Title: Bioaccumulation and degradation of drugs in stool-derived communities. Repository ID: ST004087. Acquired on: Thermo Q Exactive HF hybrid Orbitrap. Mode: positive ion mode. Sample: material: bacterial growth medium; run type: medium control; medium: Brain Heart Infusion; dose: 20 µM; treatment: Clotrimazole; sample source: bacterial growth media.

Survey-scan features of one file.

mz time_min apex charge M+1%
692.348 2.37 5.2e5 - -
445.212 2.37 5.1e5 - -
260.053 2.37 5.1e5 - -
324.096 2.37 4.5e5 - -
350.174 2.37 4.1e5 - -
313.128 2.38 3.7e6 - -
209.128 2.38 3.0e6 - -
839.448 2.38 1.8e6 - -
358.120 2.38 1.5e6 - -
242.113 2.38 1.2e6 - -
479.298 2.38 1.1e6 - -
286.140 2.38 1.1e6 - -
227.152 2.38 1.1e6 - -
539.318 2.38 1.0e6 - -
102.092 2.38 1.0e6 - -
689.434 2.38 7.5e5 - -
275.172 2.38 4.1e6 - -
329.182 2.38 4.1e6 - -
553.298 2.38 3.8e6 - -
320.164 2.38 3.1e6 - -
326.207 2.38 2.8e6 - -
346.234 2.38 2.6e6 - -
104.071 2.38 2.0e6 - -
617.329 2.38 1.9e6 - -
318.202 2.38 1.7e6 - -
221.092 2.38 1.3e6 - -
591.253 2.38 1.1e6 - -
199.108 2.38 1.1e6 - -
379.208 2.38 7.7e5 - -
859.396 2.39 1.7e6 - -
249.127 2.39 4.1e6 - -
821.440 2.39 1.6e6 - -
462.304 2.40 4.2e6 - -
257.147 2.40 2.7e6 - -
236.162 2.40 1.6e6 - -
118.449 2.41 3.3e6 - -
117.725 2.41 3.1e6 - -
443.286 2.41 2.7e6 - -
140.068 2.41 2.1e6 - -
302.524 2.41 1.2e6 - -
72.081 2.41 2.5e6 - -
70.066 2.41 2.5e6 - -
97.076 2.41 1.9e6 - -
614.306 2.41 1.8e6 - -
417.271 2.41 1.8e6 - -
292.165 2.42 3.5e6 - -
326.148 2.42 3.4e6 - -
300.192 2.42 1.9e6 - -
527.319 2.42 1.6e6 - -
366.203 2.42 1.1e6 - -
600.246 2.43 3.8e6 1 29
224.139 2.43 2.4e6 - -
805.392 2.43 2.3e6 - -
673.296 2.43 1.8e6 - -
284.197 2.43 1.5e6 - -
243.109 2.43 1.4e6 - -
151.057 2.43 3.5e6 - -
747.338 2.43 3.2e6 1 33
230.158 2.43 1.7e6 - -
510.328 2.43 1.6e6 - -
145.097 2.43 1.6e6 - -
100.076 2.43 1.4e6 - -
87.027 2.43 1.3e6 - -
450.245 2.43 1.3e6 - -
345.213 2.43 1.1e6 - -
486.293 2.43 9.6e5 - -
200.165 2.43 6.9e5 - -
751.367 2.43 6.3e5 - -
213.123 2.44 4.7e6 1 13
102.055 2.44 4.4e6 - -
276.134 2.44 3.0e6 - -
146.081 2.44 2.3e6 - -
74.097 2.44 2.2e6 - -
553.335 2.44 2.2e6 1 54
242.114 2.44 2.1e6 - -
417.213 2.44 2.1e6 1 36
320.162 2.44 1.9e6 - -
141.082 2.44 1.8e6 - -
254.161 2.44 1.3e6 - -
61.011 2.44 1.2e6 - -
314.207 2.44 1.1e6 - -
610.357 2.44 1.0e6 - -
148.043 2.44 9.6e5 - -
157.102 2.44 9.5e5 - -
357.177 2.44 8.1e5 - -
166.053 2.44 7.9e5 - -
352.187 2.44 7.6e5 - -
241.155 2.44 7.3e5 - -
112.103 2.44 6.2e5 - -
364.189 2.44 6.1e5 - -
473.297 2.44 6.0e5 - -
403.255 2.44 5.4e5 - -
134.031 2.44 5.4e5 - -
675.420 2.44 5.2e5 - -
524.308 2.44 4.7e5 - -
378.214 2.44 4.4e5 - -
121.084 2.44 3.5e5 - -
195.161 2.45 2.8e6 1 15
221.092 2.45 1.8e6 - -
796.364 2.45 1.8e6 1 48
